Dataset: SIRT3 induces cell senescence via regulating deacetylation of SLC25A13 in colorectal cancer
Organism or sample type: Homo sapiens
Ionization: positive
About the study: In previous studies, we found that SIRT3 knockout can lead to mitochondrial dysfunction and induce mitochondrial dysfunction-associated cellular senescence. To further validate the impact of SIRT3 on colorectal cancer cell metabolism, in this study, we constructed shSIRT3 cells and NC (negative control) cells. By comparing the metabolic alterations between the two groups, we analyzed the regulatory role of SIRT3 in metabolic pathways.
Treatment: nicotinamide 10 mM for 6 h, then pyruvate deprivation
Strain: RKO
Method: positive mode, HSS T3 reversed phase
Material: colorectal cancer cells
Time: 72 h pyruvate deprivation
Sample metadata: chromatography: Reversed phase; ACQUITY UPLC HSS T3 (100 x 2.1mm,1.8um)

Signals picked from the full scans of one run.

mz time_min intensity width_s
160.0339 1.45 3.1e6 3
793.9895 1.45 1.9e6 3
184.0572 1.45 1.6e6 4
731.9894 1.45 1.6e6 3
189.1226 1.45 1.1e6 3
148.9347 1.45 9.6e5 12
158.1169 1.45 8.9e5 3
289.0394 1.45 8.7e5 3
283.0314 1.45 7.7e5 4
148.0421 1.45 3.7e5 14
200.9738 1.46 2.7e6 5
216.9218 1.46 2.3e6 8
298.9501 1.46 7.6e5 3
90.9769 1.46 4.4e5 11
157.0101 1.48 4.4e6 6
101.0032 1.48 3.0e6 10
208.8901 1.48 1.9e6 10
126.0546 1.48 1.7e6 10
258.9321 1.48 1.7e6 4
270.7963 1.48 1.6e6 7
223.0332 1.48 1.3e6 4
316.8224 1.48 1.2e6 13
316.8904 1.48 8.6e5 3
201.0515 1.48 7.7e5 4
268.8928 1.48 7.0e5 13
218.9188 1.48 6.9e5 5
158.9634 1.48 5.2e5 6
194.9659 1.48 4.9e5 4
356.7752 1.48 4.7e5 9
318.8876 1.48 3.9e5 4
474.6893 1.48 3.6e5 9
140.9030 1.49 3.7e6 13
96.9219 1.49 3.6e6 11
258.8167 1.49 3.5e6 9
180.9032 1.49 2.7e6 16
206.8931 1.49 2.6e6 8
430.6947 1.49 2.0e6 8
202.1793 1.49 2.0e6 4
282.8430 1.49 1.5e6 17
340.8014 1.49 1.3e6 12
